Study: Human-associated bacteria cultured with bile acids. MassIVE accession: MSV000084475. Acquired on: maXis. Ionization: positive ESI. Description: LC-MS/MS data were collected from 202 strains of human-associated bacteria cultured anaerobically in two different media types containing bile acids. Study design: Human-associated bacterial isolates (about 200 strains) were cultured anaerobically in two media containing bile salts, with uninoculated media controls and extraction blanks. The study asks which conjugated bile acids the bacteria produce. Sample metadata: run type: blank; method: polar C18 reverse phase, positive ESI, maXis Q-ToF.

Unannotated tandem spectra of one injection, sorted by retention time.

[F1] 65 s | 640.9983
#Mass, Relative %
602.0156, 100
544.2657, 95
516.7710, 80
617.8237, 75
628.0488, 75
353.9530, 72
99.0853, 69
500.7189, 64
620.7143, 56
142.9364, 54
538.7910, 54
473.9964, 52
496.6959, 52
500.9019, 52
539.9969, 52
513.2524, 51
547.7601, 49
622.0324, 44
309.9785, 43
578.6897, 38
603.0030, 38
620.1090, 38
477.9836, 34

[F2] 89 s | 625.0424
#Mass, Relative %
622.0289, 100
623.0319, 16
540.0058, 14
477.9900, 6
558.0173, 5
393.9718, 3
475.9922, 3
455.9871, 3

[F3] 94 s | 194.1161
#Mass, Relative %
135.0452, 100
107.0483, 54
194.1164, 23
176.9401, 12
124.9753, 10
149.9315, 10
118.9395, 7
140.9503, 7
152.9304, 7
174.9818, 7
152.1073, 7
133.9419, 6
111.9866, 6
136.9400, 6
111.9359, 6
147.0309, 6

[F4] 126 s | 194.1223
#Mass, Relative %
135.0437, 100
107.0486, 71
148.1045, 13
118.9550, 10
103.9530, 8
156.9518, 8
85.9448, 8
91.0519, 7
106.0497, 7
108.0512, 7
149.9051, 6
82.9332, 6
134.9358, 6
106.9450, 5
134.9018, 4
150.9103, 4
136.0436, 4
107.9552, 4

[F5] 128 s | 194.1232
#Mass, Relative %
135.0424, 100
107.0472, 37
136.0510, 24
170.9637, 17
152.9007, 15
186.9336, 15
168.9206, 11
176.9251, 11
111.9389, 10
84.9583, 10
122.0167, 9
156.9716, 9
167.0801, 8
108.0506, 8
176.9120, 7
120.8783, 7
116.9087, 7
161.9540, 6

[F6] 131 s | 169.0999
#Mass, Relative %
84.9591, 100
117.0106, 11
79.9485, 11
102.9697, 9
78.9958, 9
82.9485, 9
97.0752, 8
142.9995, 8
146.9686, 8
126.9532, 8
88.9822, 7
137.0176, 7
156.9729, 7
122.9647, 5

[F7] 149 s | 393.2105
#Mass, Relative %
393.2122, 100
136.0671, 15
170.9174, 13
265.9414, 13
110.0794, 11
317.7116, 11
339.0695, 11
113.1066, 10
227.9195, 10
312.9301, 9
136.0107, 9
177.0174, 9
267.9394, 9
206.1268, 9
309.9505, 8
284.9510, 8
293.8593, 8
335.0341, 8
85.0840, 7
206.9303, 7
223.9029, 7
300.9985, 7
115.0855, 7
250.9725, 7
167.9564, 7
317.8146, 7
129.1012, 7
258.9345, 7
340.8238, 6
156.8844, 6
321.0179, 6
311.1607, 6
195.0935, 6
267.8568, 5
164.9189, 4

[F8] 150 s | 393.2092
#Mass, Relative %
393.2066, 100
84.0805, 21
212.9551, 15
285.2150, 15
279.8762, 13
375.9588, 13
133.9667, 12
304.8688, 12
326.9171, 12
245.1013, 10
267.9317, 10
155.9529, 10
291.9600, 10
303.1256, 10
347.0384, 10
279.9188, 10
145.0136, 9
86.0892, 8
274.8902, 8
329.1765, 8
337.8781, 8
193.9685, 8
223.0598, 8
298.9004, 7
235.8802, 7
194.9762, 7
122.0963, 6
340.8910, 6
333.0334, 6
317.7762, 5

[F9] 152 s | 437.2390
#Mass, Relative %
437.2358, 100
310.3558, 13
150.9701, 13
129.1002, 12
426.8031, 11
154.0855, 11
379.3489, 11
176.1471, 10
206.9310, 9
274.9987, 9
221.0753, 9
233.0000, 9
249.0165, 8
202.8969, 8
275.1533, 8
120.9950, 8
225.0362, 8
234.9400, 8
84.0800, 8
220.8783, 8
417.9016, 8
242.9532, 7
118.9450, 7
179.0036, 7
215.0388, 7
430.8806, 6
228.8895, 6
263.9738, 6
390.8643, 6
148.9850, 6
300.8340, 6
368.9072, 5
435.1967, 5
368.3998, 5
316.8279, 4
372.8604, 4

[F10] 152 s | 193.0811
#Mass, Relative %
135.0433, 100
107.0487, 71
132.9015, 11
177.0203, 10
190.9793, 8
86.9541, 8
108.0530, 8
125.9377, 8
128.0036, 8
136.0459, 8
186.9373, 7
172.9401, 7
160.9106, 5
187.0245, 5
149.9467, 5

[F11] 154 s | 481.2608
#Mass, Relative %
481.2606, 100
129.1077, 15
162.9218, 13
195.0413, 13
171.1186, 12
280.8988, 12
340.3344, 11
391.9139, 11
398.3312, 11
158.1057, 10
414.9631, 10
197.0533, 10
211.9460, 10
346.0819, 10
434.9254, 10
266.9079, 9
296.8666, 9
99.9864, 9
244.8713, 9
265.1411, 9
308.9513, 9
206.8992, 8
284.9196, 8
474.7703, 8
331.8112, 7
140.0779, 7
290.9082, 7
350.8629, 6
234.9890, 6
444.7344, 6
370.8812, 6
328.1519, 5

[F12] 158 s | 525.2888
#Mass, Relative %
525.2834, 100
306.9626, 12
498.3863, 11
472.7085, 10
403.8257, 10
189.0894, 10
382.8142, 10
212.1454, 9
231.1247, 9
236.9812, 8
512.8622, 8
218.1252, 8
250.9460, 8
370.6588, 7
215.0598, 7
410.1274, 7
354.3143, 7
477.8660, 7
373.1664, 7
455.9818, 7
226.0801, 6
330.8252, 6
414.9327, 6
246.9460, 6
345.8616, 6
454.9232, 6
428.9613, 5
497.3721, 5
219.0686, 5

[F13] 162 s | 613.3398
#Mass, Relative %
613.3418, 100
193.0845, 15
169.1141, 14
410.8326, 14
281.9784, 13
126.0535, 13
247.9573, 12
357.9446, 12
424.3426, 12
118.0857, 11
312.8389, 10
211.1106, 9
609.3438, 9
178.0509, 9
215.0138, 9
391.9406, 9
404.8233, 9
84.0442, 8
256.9070, 8
227.1013, 8
558.7740, 8
257.1288, 8
448.9379, 8
179.0388, 8
438.8733, 8
448.2558, 8
218.9083, 7
232.9072, 7
480.7461, 7
546.8220, 7
210.9896, 7
508.7855, 7
336.0154, 6
308.8461, 6
373.9585, 6
221.0438, 5

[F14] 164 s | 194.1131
#Mass, Relative %
135.0438, 100
107.0519, 34
77.0399, 11
176.0758, 11
110.9754, 10
115.0073, 10
155.0816, 8
152.9537, 8
123.1661, 8
78.0409, 8
177.1046, 8
107.9627, 7
151.0029, 7
141.9450, 6
91.0552, 5

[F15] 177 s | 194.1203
#Mass, Relative %
135.0444, 100
107.0514, 43
194.1166, 12
77.0377, 11
128.9602, 9
137.0636, 9
153.9866, 9
96.9961, 8
79.0527, 7
132.0773, 7
187.9680, 7
108.0116, 7
134.9455, 7
145.9604, 7
83.9496, 6
102.9689, 6
185.0449, 6
124.9887, 6
168.9218, 5

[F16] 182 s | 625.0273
#Mass, Relative %
622.0289, 100
623.0317, 18
540.0055, 14
477.9917, 6
558.0163, 6
393.9708, 4
475.9937, 4
413.9747, 3
455.9907, 2
415.9734, 2
478.9919, 2

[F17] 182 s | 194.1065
#Mass, Relative %
135.0435, 100
107.0491, 74
136.0501, 9
178.9099, 7
136.9279, 7
137.0989, 6
150.9303, 6
180.9302, 5
131.0495, 5
171.0431, 5
100.9425, 5
160.9794, 5
176.0868, 5
188.9625, 5
136.0986, 4
84.9581, 4
108.0513, 3

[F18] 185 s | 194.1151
#Mass, Relative %
135.0440, 100
107.0466, 42
194.1162, 20
154.9422, 19
171.9585, 11
135.0904, 10
134.0454, 10
147.9753, 9
187.9525, 9
172.9745, 9
118.9297, 8
132.9811, 7
81.9592, 6
136.9269, 4

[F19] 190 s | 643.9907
#Mass, Relative %
620.3126, 100
269.1006, 86
537.9456, 78
542.8265, 76
290.1049, 67
226.9520, 62
536.7567, 62
622.0220, 60
157.0953, 57
554.3107, 57
80.9485, 54
162.9173, 54
369.1494, 52
376.8300, 52
413.1168, 51
420.9419, 51
422.8772, 51
511.8580, 51
574.9791, 48
424.9469, 46
602.0259, 44
412.8381, 43
445.2352, 43
340.9305, 41
623.0260, 38
238.9260, 35
452.8210, 33
498.9395, 33
560.0565, 33

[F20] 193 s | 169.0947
#Mass, Relative %
84.9598, 100
102.9689, 15
103.0582, 14
96.0805, 7
145.0636, 7
165.0357, 6
111.0453, 6
130.0634, 6

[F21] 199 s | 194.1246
#Mass, Relative %
135.0426, 100
107.0482, 77
84.9597, 10
107.9570, 9
89.0379, 9
143.9276, 9
150.1138, 9
152.9479, 9
82.9791, 8
150.0153, 8
122.9706, 8
168.9477, 8
112.9911, 7
117.0347, 6
105.0730, 6
110.9810, 5

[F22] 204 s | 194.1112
#Mass, Relative %
135.0425, 100
107.0477, 29
136.0493, 18
122.0688, 9
108.0552, 9
113.9424, 9
140.9507, 9
181.0594, 7
183.9133, 7
93.0685, 7
107.9617, 7
85.9487, 7
188.8657, 5
169.0317, 5
194.1124, 5

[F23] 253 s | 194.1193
#Mass, Relative %
135.0439, 100
107.0491, 70
134.9132, 8
88.0134, 8
135.0865, 8
178.9180, 8
84.9610, 7
136.0501, 7
141.9730, 7
112.9894, 6
176.1441, 6
85.9439, 5

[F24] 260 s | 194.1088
#Mass, Relative %
135.0433, 100
107.0484, 51
136.0472, 22
144.0815, 12
116.0012, 11
133.0629, 10
123.8937, 9
154.0691, 9
84.0565, 9
175.0791, 9
110.0068, 8
136.9623, 8
97.9917, 8
82.0650, 5

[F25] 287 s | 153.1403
#Mass, Relative %
153.1399, 100
125.1058, 9
132.9968, 8
116.9725, 8
109.0126, 7
84.9580, 7
98.0598, 6
86.9940, 6
98.0879, 5

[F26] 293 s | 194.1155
#Mass, Relative %
135.0440, 100
107.0479, 40
104.0147, 10
194.1187, 9
111.0268, 9
136.0438, 8
79.0541, 8
131.0516, 8
137.0478, 7
170.9169, 6
108.0540, 6
134.9419, 4

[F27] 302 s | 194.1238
#Mass, Relative %
135.0439, 100
107.0502, 39
136.0453, 12
95.9052, 10
139.0748, 9
128.9347, 8
125.9387, 8
140.9491, 8
157.9736, 8
171.0165, 8
130.8889, 7
138.1026, 6
99.9856, 6
134.8884, 6
85.9452, 5
136.9830, 3

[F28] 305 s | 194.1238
#Mass, Relative %
135.0431, 100
107.0482, 92
136.0451, 27
132.9630, 8
79.0533, 7
108.0496, 7
154.9393, 7
82.9319, 7
189.0417, 6
95.0461, 6
154.0708, 6
116.9661, 5
150.8913, 5
167.0270, 5
113.9602, 5

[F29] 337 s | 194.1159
#Mass, Relative %
135.0442, 100
107.0505, 13
194.1154, 13
136.0543, 9
112.0722, 6
95.0340, 6
153.1109, 6
151.1094, 5
86.8721, 5
119.0845, 5
182.1376, 5
151.0427, 5
124.9570, 4
131.9484, 4
165.0695, 3

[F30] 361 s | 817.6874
#Mass, Relative %
184.0719, 100
185.0852, 13
479.0526, 13
232.9145, 12
615.2188, 12
262.9137, 12
158.9066, 11
644.0178, 11
197.0787, 11
125.0043, 9
389.8715, 9
549.8681, 9
86.0963, 9
437.7225, 9
219.1173, 8
228.1627, 8
380.8527, 8
651.1953, 8
328.8940, 8
324.8827, 8
434.2806, 8
200.9489, 8
323.1717, 8
90.9747, 7
102.0722, 7
214.9892, 7
283.1059, 7
307.3829, 7
414.8813, 7
555.0167, 7
674.8414, 7
100.9510, 7
411.2362, 7
524.7736, 7
613.8102, 7
98.9824, 7

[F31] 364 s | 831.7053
#Mass, Relative %
184.0727, 100
226.9482, 26
216.9422, 14
185.0735, 13
688.6246, 13
577.1252, 11
445.8367, 11
209.0820, 10
525.7930, 9
588.7789, 9
128.9491, 9
186.0741, 9
248.9267, 9
706.0488, 9
346.8749, 8
450.0196, 8
500.8994, 8
556.2707, 8
580.7845, 8
420.8872, 8
283.0122, 7
548.8138, 7
766.9545, 7
125.0000, 7
740.9302, 7
207.1387, 7
456.9235, 6
644.5605, 6
710.9464, 6
704.9723, 6
443.8096, 6
622.7222, 6
634.9839, 6
342.9044, 6
753.7465, 6
704.6115, 5

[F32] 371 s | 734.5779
#Mass, Relative %
184.0713, 100
362.8625, 13
265.2692, 13
185.0759, 12
90.1039, 12
378.2509, 11
665.0010, 11
439.2319, 10
146.9783, 10
358.1235, 9
573.5927, 9
691.5100, 9
400.1065, 9
497.2402, 9
264.0742, 9
100.9479, 8
352.8867, 8
428.8285, 8
538.8812, 8
529.6461, 8
412.8905, 8
527.8051, 8
460.8652, 7
567.1180, 7
570.9393, 7
673.1671, 7
391.2193, 6
557.1326, 6
518.1763, 5

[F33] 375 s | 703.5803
#Mass, Relative %
184.0738, 100
185.0762, 18
226.9553, 14
360.9202, 7
238.9301, 6
86.0997, 6
90.9810, 6
174.9504, 5
296.8867, 5
130.9625, 5
264.9360, 4
83.0603, 4
166.0569, 4
494.8231, 4
486.8206, 4
392.8787, 3
630.8119, 3
437.0634, 3
563.5428, 3
685.1068, 3
345.1417, 3
639.2908, 3
382.0543, 3
607.5560, 3
454.9605, 3
274.8944, 3
197.1305, 3
227.9587, 3
289.1497, 3
644.0014, 3
156.0421, 2
158.9604, 2
391.2200, 2

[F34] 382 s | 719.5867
#Mass, Relative %
184.0741, 100
200.9508, 19
242.9390, 13
310.9263, 11
174.9522, 9
81.0676, 9
83.0860, 8
378.9131, 8
227.9579, 8
465.8144, 7
362.8416, 7
109.0995, 7
128.9546, 6
186.0754, 6
216.9257, 6
321.8648, 6
420.8224, 6
427.0887, 6
537.1705, 6
244.9781, 6
569.9452, 5
615.0213, 5
433.7607, 5
592.5665, 5
126.0552, 5
90.9773, 5
198.9513, 4
654.9567, 4
394.9004, 4
652.9816, 4
679.0111, 4
579.0194, 4
308.2965, 4
346.7820, 4
516.9332, 4
458.7206, 4

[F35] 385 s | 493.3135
#Mass, Relative %
493.3133, 100
168.1788, 6
173.1341, 5
185.8885, 4
135.0039, 4
226.0455, 4
90.9498, 4
262.9066, 4
398.0996, 4
177.0078, 3
264.9317, 3
248.2566, 3
226.9274, 3
90.9789, 3
379.2659, 3
490.3534, 3
491.3247, 3
184.8894, 3
143.0652, 2
190.8369, 2
372.0097, 2
488.4372, 2

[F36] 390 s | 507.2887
#Mass, Relative %
507.2925, 100
128.9543, 18
216.0861, 13
236.2017, 11
196.9955, 11
319.2109, 10
201.9553, 10
215.0968, 9
397.1241, 9
123.1164, 8
370.1432, 7
184.8933, 7
303.8953, 7
377.2314, 7
403.2480, 7
419.2577, 6
504.9993, 5

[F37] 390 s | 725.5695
#Mass, Relative %
542.4977, 100
666.4855, 57
146.9811, 36
543.5118, 31
723.4846, 28
667.4846, 25
184.0717, 18
521.4376, 12
365.0304, 11
317.2091, 10
254.9182, 10
388.8634, 10
272.8842, 10
185.0773, 10
195.0091, 9
544.4850, 9
123.1182, 9
347.7886, 9
219.1051, 9
148.0364, 8
361.0320, 8
238.9180, 8
136.9822, 8
320.9481, 8
149.1299, 8
606.5497, 8
473.2605, 7
264.2649, 7
402.3245, 7
468.8855, 6
685.3599, 6
624.8634, 6
682.9963, 6
722.2581, 6
320.8626, 5
668.4857, 5

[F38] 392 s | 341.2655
#Mass, Relative %
341.2636, 100
285.0384, 11
82.0643, 10
229.0823, 10
339.2584, 10
157.1387, 9
147.0282, 9
243.0972, 8
241.1035, 8
251.1811, 8
177.0971, 6

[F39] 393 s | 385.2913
#Mass, Relative %
385.2913, 100
225.0438, 45
223.0637, 27
299.0645, 25
207.0318, 19
281.0491, 12
283.0302, 9
184.0776, 7
211.0450, 7
264.2824, 7
149.0478, 6
236.2421, 6
76.0390, 6
224.0680, 6
266.9566, 6
325.3336, 6
167.0560, 6
305.0763, 4
203.0283, 4
209.0097, 4
342.2201, 4
317.1923, 4
344.9187, 3
213.0930, 3
383.2649, 3
299.1433, 3
256.2531, 3

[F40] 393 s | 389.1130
#Mass, Relative %
225.0435, 100
299.0607, 73
223.0635, 38
207.0323, 30
281.0521, 23
300.0655, 21
149.0455, 19
226.0400, 12
301.0681, 12
224.0673, 12
227.0419, 11
184.8866, 10
386.2958, 9
285.0043, 8
387.2970, 7
323.0755, 5
267.0045, 5
167.0574, 5
283.0567, 5
86.0993, 4
187.1346, 4
107.9639, 3
270.9784, 3
208.0306, 3
219.7716, 3
187.0488, 3
229.0182, 3
170.0954, 2
228.0405, 2
282.0878, 2
284.0478, 2
297.0921, 2
281.0247, 2
265.0174, 2
210.0290, 2
268.9841, 2
